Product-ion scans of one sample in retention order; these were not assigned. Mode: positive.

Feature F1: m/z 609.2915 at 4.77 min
MZ = 189.1103,227.1241,338.1955,367.2100,539.2756,606.3351,607.2962,607.3359,607.3777,609.2932
rel_int = 122,164,126,122,192,199,262,220,253,1000

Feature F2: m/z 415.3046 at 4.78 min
MZ = 213.1453,227.1281,229.1465,235.0592,241.1372,357.2202,399.2408,413.2513,413.3022,415.3043
rel_int = 76,79,101,81,74,72,81,76,156,1000

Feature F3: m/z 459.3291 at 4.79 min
MZ = 89.0613,153.0896,155.0992,202.1726,428.7346,440.2827,457.2124,457.2556,457.2884,459.3297
rel_int = 39,52,47,45,39,40,69,59,55,1000

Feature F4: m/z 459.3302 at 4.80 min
MZ = 83.0850,173.0678,209.1563,213.0461,239.1648,313.1372,407.3230,457.2684,457.3234,459.3299
rel_int = 44,46,41,41,49,50,64,94,60,1000

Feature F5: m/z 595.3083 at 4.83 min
MZ = 209.0758,349.2002,407.2100,591.4009,591.4557,592.3154,592.4136,593.3254,593.4008,595.3113
rel_int = 72,61,64,56,51,66,219,362,85,1000

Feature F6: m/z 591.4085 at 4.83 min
MZ = 123.0795,125.0991,155.0998,209.0787,228.1244,245.1368,413.2168,589.3295,589.4012,591.4102
rel_int = 76,78,79,127,83,82,81,371,194,1000

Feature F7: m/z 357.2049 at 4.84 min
MZ = 106.0913,107.0866,121.1043,133.1002,279.2100,340.2796,346.2052,355.2020,355.2741,357.2013
rel_int = 66,75,79,114,66,95,64,122,101,1000

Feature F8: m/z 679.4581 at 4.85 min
MZ = 125.0961,262.1571,309.1665,333.2017,676.3727,676.4219,677.3458,677.3856,677.4418,679.4644
rel_int = 96,120,94,105,129,111,245,203,240,1000

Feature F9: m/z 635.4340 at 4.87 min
MZ = 171.0985,227.1272,399.2366,415.2292,445.2436,632.4053,633.2990,633.3608,633.4096,635.4323
rel_int = 102,217,100,159,219,89,103,161,179,1000

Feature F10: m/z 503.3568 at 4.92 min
MZ = 99.0800,127.0738,177.1279,205.1225,208.1191,296.1916,305.1481,501.2741,501.3342,503.3537
rel_int = 41,53,40,47,39,43,39,110,354,1000

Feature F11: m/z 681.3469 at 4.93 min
MZ = 175.1151,227.1318,493.2437,677.3928,678.4081,678.4498,679.3338,679.3941,679.4597,681.3483
rel_int = 50,67,56,77,56,57,199,101,1000,336

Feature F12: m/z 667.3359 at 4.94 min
MZ = 229.1262,265.1391,282.1623,349.1584,629.3557,664.3193,664.4283,665.3128,665.4197,667.3301
rel_int = 104,143,99,143,106,141,119,212,205,1000

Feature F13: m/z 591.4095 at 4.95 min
MZ = 125.0966,227.1289,245.1383,369.2360,387.2323,401.2189,415.2349,571.3201,589.3749,591.4092
rel_int = 90,167,109,100,137,200,133,105,217,1000

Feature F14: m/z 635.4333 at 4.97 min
MZ = 143.1064,333.2090,349.2015,415.2330,445.2469,614.3679,632.4089,633.3622,633.4066,635.4378
rel_int = 78,57,55,88,56,62,55,267,173,1000

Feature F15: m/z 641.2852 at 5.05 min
MZ = 227.0591,227.1288,228.1313,245.0697,263.0809,453.1823,454.1789,471.1919,639.3369,641.2864
rel_int = 120,320,126,228,116,359,93,126,217,1000

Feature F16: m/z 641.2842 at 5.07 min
MZ = 227.0554,227.1289,245.0688,263.0790,401.2215,453.1805,471.1857,638.3857,639.3339,641.2867
rel_int = 165,308,117,181,102,386,139,110,210,1000

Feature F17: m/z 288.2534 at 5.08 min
MZ = 88.0746,106.0857,227.1994,233.1899,270.2384,288.2544
rel_int = 312,1000,136,43,75,834

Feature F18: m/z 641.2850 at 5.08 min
MZ = 189.1153,227.0610,227.1298,245.0700,263.0775,453.1797,471.1925,638.3745,639.3418,641.2857
rel_int = 78,103,292,313,98,330,187,125,221,1000

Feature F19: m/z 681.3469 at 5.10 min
MZ = 184.0729,227.1320,245.0657,493.2419,678.3423,678.4445,679.3279,679.3791,679.4570,681.3494
rel_int = 123,73,56,141,56,84,102,111,587,1000

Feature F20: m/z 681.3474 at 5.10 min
MZ = 133.0976,493.2328,665.4160,677.4514,678.3177,678.4402,679.3282,679.3873,679.4594,681.3476
rel_int = 46,48,46,60,46,108,185,109,697,1000

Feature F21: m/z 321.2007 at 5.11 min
MZ = 85.0646,125.0953,245.0666,259.1676,262.1464,285.1483,285.1978,319.1411,319.2232,321.2036
rel_int = 128,119,119,99,116,102,119,119,148,1000

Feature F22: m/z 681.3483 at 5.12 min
MZ = 133.0853,184.0717,493.2494,677.4429,678.4087,679.2807,679.3271,679.3735,679.4562,681.3459
rel_int = 80,60,70,86,55,54,112,100,573,1000

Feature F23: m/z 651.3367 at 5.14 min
MZ = 165.1123,177.1126,333.1729,335.2226,409.2122,648.3358,648.3945,649.3678,649.4521,651.3430
rel_int = 119,136,163,158,163,194,152,543,330,1000

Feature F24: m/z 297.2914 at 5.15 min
MZ = 122.0967,147.1178,159.1031,163.1069,190.9651,253.1982,253.2532,279.2026,279.2312,297.2893
rel_int = 53,77,48,48,53,80,67,54,77,1000

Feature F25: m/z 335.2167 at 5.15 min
MZ = 121.0949,138.1355,183.1801,193.1129,228.1938,245.2286,271.1050,293.1660,333.2034,335.2181
rel_int = 76,76,104,81,81,78,86,97,384,1000

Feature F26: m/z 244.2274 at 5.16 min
MZ = 93.0664,99.0764,147.1169,159.1180,162.1013,190.0155,199.0697,209.1062,227.2033,244.2287
rel_int = 117,95,91,98,101,91,98,88,107,1000

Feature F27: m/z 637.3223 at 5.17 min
MZ = 97.1042,227.1278,449.2104,465.2927,623.3919,634.4069,635.3022,635.3741,635.4288,637.3169
rel_int = 110,144,142,116,116,212,294,347,1000,888

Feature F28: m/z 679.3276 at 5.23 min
MZ = 149.0629,184.0727,249.1510,335.2154,491.2281,643.3578,676.3792,677.3422,677.4390,679.3273
rel_int = 148,337,151,142,186,142,237,367,805,1000

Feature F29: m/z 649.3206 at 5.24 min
MZ = 125.0971,171.0997,335.2227,461.2185,629.3979,646.3686,646.4061,647.3415,647.3966,649.3181
rel_int = 74,71,81,108,107,75,121,151,110,1000

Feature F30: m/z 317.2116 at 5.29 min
MZ = 81.0712,135.1168,137.1321,225.0442,245.2244,253.2518,263.2394,271.2043,299.2545,317.2124
rel_int = 77,78,63,78,90,63,62,118,102,1000
